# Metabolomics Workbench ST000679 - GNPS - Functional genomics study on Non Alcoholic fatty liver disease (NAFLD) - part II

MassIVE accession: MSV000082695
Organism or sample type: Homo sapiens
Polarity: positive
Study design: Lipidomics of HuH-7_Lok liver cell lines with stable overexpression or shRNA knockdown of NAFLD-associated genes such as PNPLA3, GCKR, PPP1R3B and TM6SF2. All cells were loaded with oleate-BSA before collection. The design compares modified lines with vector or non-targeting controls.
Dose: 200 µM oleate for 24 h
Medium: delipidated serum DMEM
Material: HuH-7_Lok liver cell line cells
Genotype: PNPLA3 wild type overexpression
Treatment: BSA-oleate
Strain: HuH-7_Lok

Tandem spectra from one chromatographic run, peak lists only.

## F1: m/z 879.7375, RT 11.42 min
> 551.5032 | 56
> 552.5078 | 45
> 577.5165 | 377
> 578.5216 | 840
> 579.5287 | 793
> 580.5358 | 999
> 597.4988 | 79
> 604.5304 | 75
> 605.5453 | 426
> 606.5527 | 743

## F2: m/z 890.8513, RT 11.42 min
> 296.3289 | 36
> 549.4855 | 168
> 563.4978 | 44
> 575.5150 | 24
> 577.5208 | 789
> 589.5348 | 41
> 590.5225 | 40
> 591.5368 | 999
> 603.5353 | 368
> 604.5457 | 26
> 605.5472 | 61
> 617.5524 | 108
> 619.6111 | 34
> 873.7951 | 63

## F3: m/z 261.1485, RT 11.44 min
> 98.9746 | 999
> 99.9775 | 178
> 107.0846 | 92
> 139.9962 | 105
> 142.0292 | 848
> 160.0356 | 225
> 201.0766 | 252
> 242.9729 | 416

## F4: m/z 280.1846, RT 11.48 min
> 93.0331 | 12
> 121.0284 | 50
> 122.0316 | 44
> 149.0233 | 999
> 150.0267 | 997
> 205.0856 | 71
> 206.0896 | 165

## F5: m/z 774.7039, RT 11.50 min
> 175.1490 | 13
> 184.0733 | 51
> 233.2213 | 19
> 243.2033 | 12
> 243.2175 | 19
> 257.2205 | 32
> 259.2548 | 24
> 367.3464 | 14
> 369.3541 | 999
> 633.5452 | 56
> 774.7119 | 581

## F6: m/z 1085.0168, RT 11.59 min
> 88.1144 | 70
> 603.5403 | 9
> 689.6343 | 12
> 1081.5601 | 9
> 1085.0132 | 999

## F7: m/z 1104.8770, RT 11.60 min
> 826.7038 | 8
> 1019.8979 | 630
> 1019.9586 | 38
> 1022.8758 | 8
> 1022.9102 | 18
> 1027.8402 | 20
> 1044.8718 | 18
> 1046.8901 | 32
> 1046.9169 | 8
> 1046.9353 | 35
> 1060.9376 | 27
> 1087.8821 | 8
> 1088.0104 | 9
> 1104.8767 | 999

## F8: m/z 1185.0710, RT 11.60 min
> 577.5167 | 43
> 601.5043 | 27
> 603.5291 | 169
> 605.5319 | 20
> 605.5569 | 55
> 629.5544 | 23
> 631.5617 | 41
> 857.7631 | 39
> 883.7701 | 30
> 885.7890 | 198
> 911.7919 | 20
> 911.8369 | 45
> 1168.0178 | 24
> 1185.0712 | 999

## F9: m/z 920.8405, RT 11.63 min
> 577.5183 | 393
> 578.5223 | 942
> 579.5252 | 780
> 593.5834 | 70
> 605.5516 | 102
> 606.5568 | 97
> 607.5577 | 101
> 619.5988 | 129
> 621.5674 | 542
> 621.6163 | 278
> 647.5731 | 263
> 647.6314 | 999
> 649.5948 | 243
> 903.8696 | 113

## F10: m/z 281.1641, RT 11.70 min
> 65.0393 | 11
> 93.0341 | 16
> 121.0294 | 22
> 122.0311 | 39
> 123.0310 | 25
> 149.0223 | 543
> 150.0255 | 774
> 151.0280 | 999
> 160.9841 | 14
> 205.0869 | 41
> 206.0880 | 92
> 207.0902 | 174
> 281.1647 | 272

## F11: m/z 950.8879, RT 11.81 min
> 369.3514 | 73
> 649.5878 | 110
> 650.5933 | 417
> 651.6006 | 882
> 677.6295 | 45
> 679.6360 | 13
> 950.8838 | 999

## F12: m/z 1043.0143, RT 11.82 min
> 603.5362 | 344
> 631.5677 | 457
> 659.5992 | 169
> 661.6168 | 19
> 687.6299 | 150
> 689.6473 | 22
> 715.6620 | 490
> 743.6934 | 999
> 769.7077 | 25
> 771.7307 | 20
> 1025.9519 | 119
> 1039.6382 | 20

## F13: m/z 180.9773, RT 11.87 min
> 71.9527 | 115
> 98.9765 | 999
> 117.0560 | 172
> 121.0112 | 64
> 121.0322 | 192
> 121.9570 | 289
> 122.9791 | 320
> 123.0788 | 65
> 139.0504 | 69
> 139.9223 | 69
> 140.0045 | 364
> 151.0516 | 95
> 164.1447 | 186
> 180.9792 | 117

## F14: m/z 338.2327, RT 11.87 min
> 59.0626 | 999
> 60.0667 | 219
> 60.0835 | 452
> 84.0847 | 104
> 88.1134 | 61
> 149.0213 | 191
> 195.0704 | 45
> 205.0926 | 123
> 211.1390 | 47
> 237.1380 | 116
> 251.1651 | 51
> 255.1470 | 215
> 279.0958 | 36
> 321.3098 | 29

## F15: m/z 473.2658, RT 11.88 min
> 59.0626 | 126
> 88.1132 | 18
> 102.1238 | 10
> 226.9945 | 44
> 301.1320 | 42
> 301.1461 | 8
> 357.1543 | 46
> 412.9128 | 20
> 412.9529 | 20
> 413.1207 | 29
> 413.2724 | 420
> 414.2724 | 15
> 438.9393 | 20
> 473.2631 | 999

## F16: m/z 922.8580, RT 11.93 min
> 201.1610 | 6
> 257.2250 | 8
> 367.3361 | 20
> 369.3524 | 14
> 541.5004 | 9
> 577.5247 | 9
> 580.5409 | 7
> 621.5610 | 41
> 623.5742 | 580
> 648.6312 | 15
> 649.5927 | 404
> 651.6113 | 8
> 905.8471 | 7
> 922.8585 | 999

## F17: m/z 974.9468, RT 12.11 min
> 577.5156 | 12
> 603.5324 | 114
> 621.6187 | 15
> 631.5729 | 25
> 647.6262 | 72
> 647.6595 | 11
> 649.6580 | 14
> 673.5975 | 34
> 675.6650 | 999
> 701.6802 | 82
> 703.7136 | 10
> 908.7838 | 14
> 957.9302 | 88
> 974.9401 | 975

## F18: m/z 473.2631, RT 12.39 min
> 59.0625 | 130
> 88.1133 | 37
> 211.0089 | 14
> 301.1385 | 25
> 357.1447 | 20
> 368.9049 | 12
> 378.9130 | 16
> 412.9065 | 13
> 413.0523 | 12
> 413.2673 | 306
> 414.2772 | 39
> 415.2702 | 29
> 456.3484 | 19
> 473.2654 | 999
